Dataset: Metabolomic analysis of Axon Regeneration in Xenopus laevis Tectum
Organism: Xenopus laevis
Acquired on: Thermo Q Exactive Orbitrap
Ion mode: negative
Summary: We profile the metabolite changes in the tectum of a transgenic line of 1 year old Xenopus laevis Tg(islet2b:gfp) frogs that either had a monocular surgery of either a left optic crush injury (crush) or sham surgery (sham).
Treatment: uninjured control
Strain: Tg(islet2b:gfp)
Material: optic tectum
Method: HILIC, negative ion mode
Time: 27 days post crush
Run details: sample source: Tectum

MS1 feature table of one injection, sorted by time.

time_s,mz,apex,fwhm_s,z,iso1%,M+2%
273,137.0082,1.3e4,9,-,-,-
273,256.8221,1.2e4,7,-,-,-
273,305.9635,1.2e4,18,-,-,-
273,423.2075,1.2e4,18,-,-,-
273,156.0558,1.1e4,9,-,-,-
273,418.0812,1.1e4,21,-,-,-
273,259.0501,1.1e4,6,-,-,-
273,231.9316,1.1e4,8,-,-,-
273,409.1918,1.0e4,4,-,-,-
273,201.1222,9.9e3,8,-,-,-
273,162.8415,9.7e3,8,-,-,-
273,181.8384,9.5e3,10,-,-,-
273,160.8373,8.9e3,7,-,-,-
273,165.8433,7.5e3,6,-,-,-
273,88.0028,7.2e3,8,-,-,-
273,265.1482,7.1e3,9,-,-,-
273,175.0485,6.7e3,8,-,-,-
273,267.8482,6.2e3,13,-,-,-
273,118.9297,6.1e3,10,-,-,-
273,241.7578,6.0e3,13,-,-,-
273,131.9894,5.8e3,16,-,-,-
273,261.8131,5.8e3,16,-,-,-
273,297.8694,5.8e3,16,-,-,-
273,299.8663,5.7e3,18,-,-,-
273,284.0810,5.5e3,16,-,-,-
273,91.8757,5.5e3,7,-,-,-
273,87.7202,5.4e3,13,-,-,-
273,238.8582,5.4e3,12,-,-,-
273,164.8991,5.4e3,7,-,-,-
273,245.9474,5.2e3,13,-,-,-
273,172.1100,5.2e3,10,-,-,-
273,239.7604,5.2e3,17,-,-,-
273,151.0253,5.1e3,9,-,-,-
273,183.8340,4.8e3,9,-,-,-
273,164.0040,4.7e3,6,-,-,-
273,108.9008,4.3e3,19,-,-,-
273,498.7286,4.2e3,23,-,-,-
273,383.1671,4.1e3,14,-,-,-
273,173.8674,3.9e3,9,-,-,-
273,204.7990,3.9e3,10,-,-,-
273,493.7340,3.6e3,18,-,-,-
275,163.8462,2.4e4,7,-,-,-
275,204.9436,1.1e4,7,-,-,-
275,208.0695,7.7e3,10,-,-,-
275,219.8451,6.3e3,17,-,-,-
275,293.0896,6.0e3,10,-,-,-
275,195.7937,5.2e3,17,-,-,-
275,208.8395,5.1e3,15,-,-,-
275,96.9589,4.7e3,13,-,-,-
275,199.8212,4.5e3,18,-,-,-
275,191.0000,4.4e3,10,-,-,-
275,275.8244,4.1e3,16,-,-,-
275,270.0653,3.2e3,19,-,-,-
275,141.8670,2.6e3,20,-,-,-
276,258.0467,5.4e4,8,-,-,-
276,197.8035,4.9e4,10,-,-,-
276,84.9499,4.1e4,13,-,-,-
276,125.8981,2.7e4,15,-,-,-
276,187.8605,2.6e4,9,-,-,-
276,195.8165,2.3e4,18,-,-,-
276,221.8003,2.1e4,13,-,-,-
276,223.7985,2.1e4,12,-,-,-
276,386.0750,1.7e4,25,1,25,-
276,157.8623,1.4e4,12,-,-,-
276,197.8361,1.4e4,7,-,-,-
276,197.8815,1.2e4,7,-,-,-
276,128.8771,1.2e4,12,-,-,-
276,195.8188,1.1e4,13,-,-,-
276,195.8397,1.1e4,9,-,-,-
276,195.8834,1.0e4,8,-,-,-
276,197.7807,1.0e4,10,-,-,-
276,253.8269,9.2e3,16,-,-,-
276,195.7835,8.7e3,21,-,-,-
276,199.7966,7.7e3,12,-,-,-
276,195.7373,7.6e3,21,-,-,-
276,218.8170,7.5e3,13,-,-,-
276,197.8243,7.3e3,8,-,-,-
276,138.9059,7.0e3,15,-,-,-
276,208.0590,6.9e3,9,-,-,-
276,225.8971,6.4e3,41,-,-,-
276,178.9037,6.2e3,6,-,-,-
276,199.8131,6.1e3,15,-,-,-
276,345.1838,4.5e3,14,-,-,-
276,208.9875,4.4e3,9,-,-,-
276,240.8554,4.1e3,23,-,-,-
276,318.0875,4.0e3,21,-,-,-
276,203.9467,3.7e3,6,-,-,-
276,144.8930,2.6e3,7,-,-,-
278,195.8058,5.8e4,19,-,-,-
279,210.8339,3.6e3,7,-,-,-
279,518.0748,2.5e3,22,-,-,-
280,172.8672,5.4e4,7,-,-,-
280,497.7266,5.4e4,20,-,-,-
280,159.8444,4.8e4,15,-,-,-
280,501.7206,3.2e4,20,1,6,44
280,199.8097,2.4e4,5,-,-,-
280,189.8575,2.3e4,7,-,-,-
280,495.7297,2.2e4,20,1,9,-
280,126.8800,1.8e4,13,-,-,-
280,182.8961,1.8e4,6,-,-,-
280,171.8703,1.5e4,16,-,-,-
280,199.8114,1.2e4,24,-,-,-
280,174.8643,9.5e3,9,-,-,-
280,265.8511,9.1e3,6,-,-,-
280,102.9556,8.0e3,5,-,-,-
280,194.9147,6.1e3,16,-,-,-
280,168.8748,5.5e3,5,-,-,-
280,186.8831,5.4e3,12,-,-,-
280,167.8359,5.1e3,4,-,-,-
280,127.8690,4.8e3,7,-,-,-
280,225.8464,4.1e3,26,-,-,-
280,135.9119,3.8e3,21,-,-,-
280,222.8538,3.8e3,13,-,-,-
280,87.7230,3.3e3,8,-,-,-
280,243.7551,3.1e3,7,-,-,-
280,144.8940,2.6e3,6,-,-,-
280,220.8581,2.5e3,8,-,-,-
281,180.8991,5.6e4,6,-,-,-
281,187.8605,3.6e4,7,-,-,-
281,180.9725,2.1e4,4,-,-,-
281,248.9606,1.3e4,4,-,-,-
281,184.8860,7.3e3,7,-,-,-
281,321.1031,4.1e3,8,-,-,-
289,441.6816,4.6e4,9,-,-,-
289,439.6845,4.3e4,10,-,-,-
289,197.8128,3.9e4,6,-,-,-
289,443.6786,2.9e4,10,-,-,-
289,138.8592,2.9e4,10,-,-,-
289,186.1031,2.9e4,4,-,-,-
289,413.6503,2.5e4,22,-,-,-
289,437.6876,2.0e4,9,-,-,-
289,415.6473,2.0e4,12,-,-,-
289,199.8005,1.9e4,6,-,-,-
289,200.1189,1.9e4,9,-,-,-
289,91.0008,1.5e4,6,-,-,-
289,469.7128,1.4e4,10,-,-,-
289,102.9556,1.1e4,8,-,-,-
289,409.6565,8.6e3,4,-,-,-
289,467.7157,8.5e3,10,-,-,-
289,137.0082,8.2e3,5,-,-,-
289,471.7098,7.8e3,19,-,-,-
289,417.6444,7.5e3,9,-,-,-
289,204.9436,6.3e3,14,-,-,-
289,167.8360,6.2e3,4,-,-,-
289,465.7190,5.7e3,17,-,-,-
289,179.8619,5.3e3,5,-,-,-
289,246.1249,5.0e3,5,-,-,-
289,127.8690,5.0e3,4,-,-,-
289,112.9824,4.7e3,17,-,-,-
289,81.9770,4.3e3,14,-,-,-
289,87.7230,4.0e3,12,-,-,-
289,454.6769,3.8e3,6,-,-,-
289,993.7396,3.6e3,10,-,-,-
289,789.5074,3.5e3,19,-,-,-
289,173.8675,3.0e3,6,-,-,-
289,87.7186,2.8e3,15,-,-,-
289,144.8939,2.6e3,7,-,-,-
289,992.8353,2.6e3,9,-,-,-
290,208.9341,3.6e3,38,-,-,-
290,87.7214,3.5e3,22,-,-,-
291,173.0844,9.8e3,4,-,-,-
291,128.9319,2.7e3,9,-,-,-
291,87.7244,2.4e3,16,-,-,-
293,180.9725,1.6e4,5,-,-,-
293,84.9499,1.5e4,7,-,-,-
293,248.9606,1.2e4,5,-,-,-
293,418.6057,7.0e3,13,-,-,-
293,325.1846,2.3e3,6,-,-,-
294,190.9280,4.3e4,5,-,-,-
294,411.6532,2.3e4,16,-,-,-
294,199.7996,1.3e4,14,-,-,-
294,171.8703,9.3e3,9,-,-,-
294,445.6756,8.2e3,10,-,-,-
294,160.8378,6.8e3,4,-,-,-
294,164.9266,6.4e3,8,-,-,-
294,248.8871,5.5e3,15,-,-,-
294,87.7241,4.5e3,9,-,-,-
294,420.6028,4.2e3,15,-,-,-
294,452.6801,4.1e3,4,-,-,-
294,789.4878,3.1e3,15,-,-,-
294,199.8348,2.9e3,15,-,-,-
298,82.9529,3.9e4,4,-,-,-
298,102.9556,2.9e4,3,-,-,-
298,92.9268,2.6e4,3,-,-,-
298,94.9238,1.5e4,3,-,-,-
298,104.9527,8.9e3,5,-,-,-
298,238.8582,5.2e3,8,-,-,-
298,192.9284,3.3e3,9,-,-,-
298,222.7945,3.2e3,12,-,-,-
298,96.9589,2.6e3,8,-,-,-
298,384.9357,2.6e3,10,-,-,-
299,172.8672,4.1e4,4,-,-,-
299,179.8412,1.1e4,6,-,-,-
299,248.9605,9.7e3,6,-,-,-
299,416.6086,6.7e3,13,-,-,-
299,170.9435,5.3e3,13,-,-,-
299,414.6117,3.7e3,5,-,-,-
299,220.7975,3.7e3,13,-,-,-
299,258.9161,3.4e3,16,-,-,-
299,166.8341,2.5e3,13,-,-,-
299,119.9459,2.4e3,9,-,-,-
299,237.8614,2.3e3,7,-,-,-
301,167.8357,2.7e3,4,-,-,-
302,150.8858,3.7e3,12,-,-,-
302,256.8220,2.8e3,10,-,-,-
303,179.8413,7.6e3,5,-,-,-
303,244.0958,3.0e3,15,-,-,-
303,197.8363,2.7e3,13,-,-,-
304,197.8036,2.0e4,5,-,-,-
304,167.8359,2.5e3,4,-,-,-
313,118.9297,1.9e4,4,-,-,-
313,108.9008,1.1e4,4,-,-,-
313,92.0058,9.4e3,4,-,-,-
313,180.8990,8.7e3,4,-,-,-
313,110.8979,6.8e3,4,-,-,-
313,80.9731,2.5e3,4,-,-,-
317,136.8621,1.8e4,5,-,-,-
320,286.8537,2.5e3,20,-,-,-
322,132.8668,2.1e4,10,-,-,-
323,92.0058,7.9e3,4,-,-,-
323,105.0181,4.6e3,8,-,-,-
325,180.9724,1.5e4,13,-,-,-
325,248.9605,8.0e3,4,-,-,-
327,160.8412,4.6e4,4,-,-,-
327,130.9567,5.3e3,15,-,-,-
327,146.9377,2.6e3,9,-,-,-
329,82.9706,2.5e4,4,-,-,-
329,92.0058,1.7e4,4,-,-,-
329,190.9279,1.4e4,8,-,-,-
329,120.9267,1.0e4,5,-,-,-
329,196.9465,9.1e3,14,-,-,-
329,212.9206,7.7e3,21,-,-,-
329,158.8459,6.4e3,9,-,-,-
329,82.9529,6.1e3,4,-,-,-
329,92.9268,6.1e3,7,-,-,-
329,93.0067,5.8e3,7,-,-,-
329,186.9176,5.6e3,7,-,-,-
329,202.8917,4.7e3,21,-,-,-
329,137.0082,3.8e3,5,-,-,-
329,280.9085,3.8e3,9,-,-,-
329,274.8901,3.0e3,14,-,-,-
329,204.9436,2.5e3,8,-,-,-
329,264.8613,2.4e3,8,-,-,-
330,104.9527,4.4e3,7,-,-,-
338,128.9585,3.8e4,3,-,-,-
338,118.9297,7.2e3,5,-,-,-
338,170.8701,6.7e3,4,-,-,-
338,134.8639,3.8e3,5,-,-,-
338,120.9267,3.1e3,8,-,-,-
338,134.8650,2.5e3,14,-,-,-
339,215.0324,5.4e3,9,-,-,-
341,158.9902,5.4e3,6,-,-,-
342,80.9736,4.5e4,5,-,-,-
342,82.9706,9.9e3,4,-,-,-
342,104.9526,6.1e3,9,-,-,-
343,102.9556,2.7e4,5,-,-,-
343,105.0181,1.4e4,3,-,-,-
343,225.0614,4.3e3,9,-,-,-
343,130.9567,2.6e3,4,-,-,-
343,94.9238,2.6e3,6,-,-,-
344,180.9724,4.7e4,5,1,3,-
344,128.9585,3.4e4,4,-,-,-
344,248.9605,1.8e4,5,-,-,-
344,196.9465,1.5e4,5,-,-,-
344,160.8412,1.2e4,4,-,-,-
344,170.9435,1.1e4,5,-,-,-
344,190.9279,9.9e3,5,-,-,-
344,264.9347,9.6e3,5,-,-,-
344,316.9481,7.4e3,5,-,-,-
344,238.9316,7.3e3,5,-,-,-
344,170.8701,6.0e3,4,-,-,-
344,127.0002,5.7e3,5,-,-,-
344,221.0527,5.1e3,12,-,-,-
344,231.0816,4.9e3,6,-,-,-
344,254.9058,4.8e3,5,-,-,-
344,332.9222,4.5e3,9,-,-,-
344,172.8672,4.5e3,9,-,-,-
344,258.9160,4.2e3,6,-,-,-
344,306.9194,3.8e3,5,-,-,-
344,322.8932,3.7e3,6,-,-,-
344,186.9176,3.5e3,5,-,-,-
344,137.0082,3.5e3,5,-,-,-
344,134.8639,3.3e3,4,-,-,-
344,248.8871,2.8e3,15,-,-,-
344,384.9358,2.8e3,8,-,-,-
344,174.9554,2.4e3,6,-,-,-
345,172.9406,3.8e3,8,-,-,-
353,180.9724,4.6e4,6,-,-,-
353,128.9585,3.9e4,3,-,-,-
353,102.9556,1.2e4,4,-,-,-
353,264.9347,1.2e4,5,-,-,-
353,332.9222,7.2e3,6,-,-,-
353,118.9296,6.4e3,6,-,-,-
353,104.9527,6.3e3,5,-,-,-
353,231.0816,4.1e3,6,-,-,-
353,186.9176,3.6e3,8,-,-,-
353,384.9358,3.4e3,7,-,-,-
353,174.9554,3.3e3,5,-,-,-
353,215.0325,3.2e3,8,-,-,-
353,190.9279,3.2e3,7,-,-,-
353,162.8383,2.9e3,8,-,-,-
353,130.9567,2.4e3,7,-,-,-
354,248.9605,2.2e4,4,-,-,-
354,196.9465,1.3e4,4,-,-,-
354,316.9481,9.6e3,4,-,-,-
354,80.9736,9.4e3,5,-,-,-
354,238.9316,8.6e3,4,-,-,-
354,170.9435,8.1e3,5,-,-,-
354,254.9058,5.4e3,7,-,-,-
354,306.9194,3.8e3,4,-,-,-
354,225.0614,3.4e3,9,-,-,-
354,113.9878,3.3e3,5,-,-,-
354,172.9406,3.0e3,8,-,-,-
354,400.9097,2.6e3,9,-,-,-
364,80.9735,4.5e3,5,-,-,-
365,105.0181,3.1e3,4,-,-,-
365,158.9901,2.7e3,4,-,-,-
366,128.9585,2.5e4,6,-,-,-
366,316.9480,1.1e4,5,-,-,-
366,264.9346,8.4e3,7,-,-,-
366,102.9556,7.2e3,5,-,-,-
366,127.0002,6.4e3,5,-,-,-
366,332.9222,5.6e3,5,-,-,-
366,384.9357,4.5e3,5,-,-,-
366,374.9069,2.6e3,10,-,-,-
366,296.8905,2.4e3,25,-,-,-
366,194.9882,2.4e3,5,-,-,-
367,180.9724,4.7e4,5,-,-,-
367,248.9605,2.5e4,5,-,-,-
367,80.9736,2.1e4,4,-,-,-
367,160.8412,1.5e4,4,-,-,-
367,238.9315,1.1e4,5,-,-,-
367,170.9435,1.1e4,4,-,-,-
367,196.9465,8.8e3,5,-,-,-
367,190.9279,8.3e3,4,-,-,-
367,82.9706,7.3e3,5,-,-,-
367,104.9527,6.6e3,4,-,-,-
367,170.8701,5.7e3,5,-,-,-
367,132.8668,5.2e3,4,-,-,-
367,113.9878,4.6e3,6,-,-,-
367,258.9160,3.9e3,4,-,-,-
367,221.0527,3.9e3,22,-,-,-
367,118.9297,3.9e3,5,-,-,-
367,215.0325,3.6e3,6,-,-,-
367,306.9193,3.5e3,6,-,-,-
367,254.9057,3.2e3,25,-,-,-
367,225.0614,3.0e3,12,-,-,-
367,231.0815,2.9e3,13,-,-,-
371,80.9736,3.0e4,7,-,-,-
371,82.9706,1.0e4,7,-,-,-
371,105.0181,9.7e3,6,-,-,-
373,180.8990,4.7e3,16,-,-,-
376,160.8412,2.3e4,7,-,-,-
376,132.8668,3.6e3,4,-,-,-
377,104.9527,6.3e3,13,-,-,-
377,158.9903,2.6e3,16,-,-,-
382,180.9724,5.0e4,3,-,-,-
382,162.8383,3.7e4,5,-,-,-
382,160.8412,3.5e4,6,-,-,-
382,172.0873,3.1e4,5,-,-,-
382,248.9605,2.6e4,5,-,-,-
382,196.0723,2.5e4,3,1,10,-
382,190.9279,1.3e4,10,-,-,-
382,238.9316,1.0e4,4,-,-,-
382,170.8701,9.8e3,7,-,-,-
382,132.8668,8.0e3,7,-,-,-
382,172.8672,6.5e3,7,-,-,-
382,134.8639,6.3e3,13,-,-,-
382,264.0604,5.7e3,10,-,-,-
382,306.9194,4.6e3,14,-,-,-
382,137.0082,4.5e3,14,-,-,-
382,210.0613,4.4e3,5,-,-,-
382,172.9406,3.7e3,19,-,-,-
382,240.9287,3.5e3,13,-,-,-
382,189.9310,3.3e3,7,-,-,-
382,228.9027,3.3e3,15,-,-,-
382,129.9747,3.1e3,12,-,-,-
382,136.8621,3.1e3,8,-,-,-
382,146.9377,2.8e3,13,-,-,-
382,118.9297,2.7e3,12,-,-,-
382,326.9037,2.5e3,24,-,-,-
382,230.8998,2.4e3,9,-,-,-
383,80.9736,4.9e4,4,-,-,-
383,92.0058,1.4e4,9,-,-,-
383,164.8353,1.1e4,15,-,-,-
383,208.0643,9.4e3,7,-,-,-
383,89.0232,5.2e3,4,-,-,-
383,218.0932,3.7e3,19,-,-,-
383,114.9887,2.4e3,14,-,-,-
384,91.0024,5.5e4,3,-,-,-
385,254.0315,2.7e3,12,-,-,-
387,102.9556,2.1e4,4,-,-,-
387,93.0067,5.9e3,14,-,-,-
387,92.9268,5.3e3,14,-,-,-
392,162.8382,4.1e4,4,-,-,-
392,160.8412,3.8e4,4,-,-,-
392,102.9556,1.2e4,4,-,-,-
392,164.8353,1.2e4,5,-,-,-
392,170.9435,1.1e4,4,-,-,-
392,208.0643,9.9e3,5,-,-,-
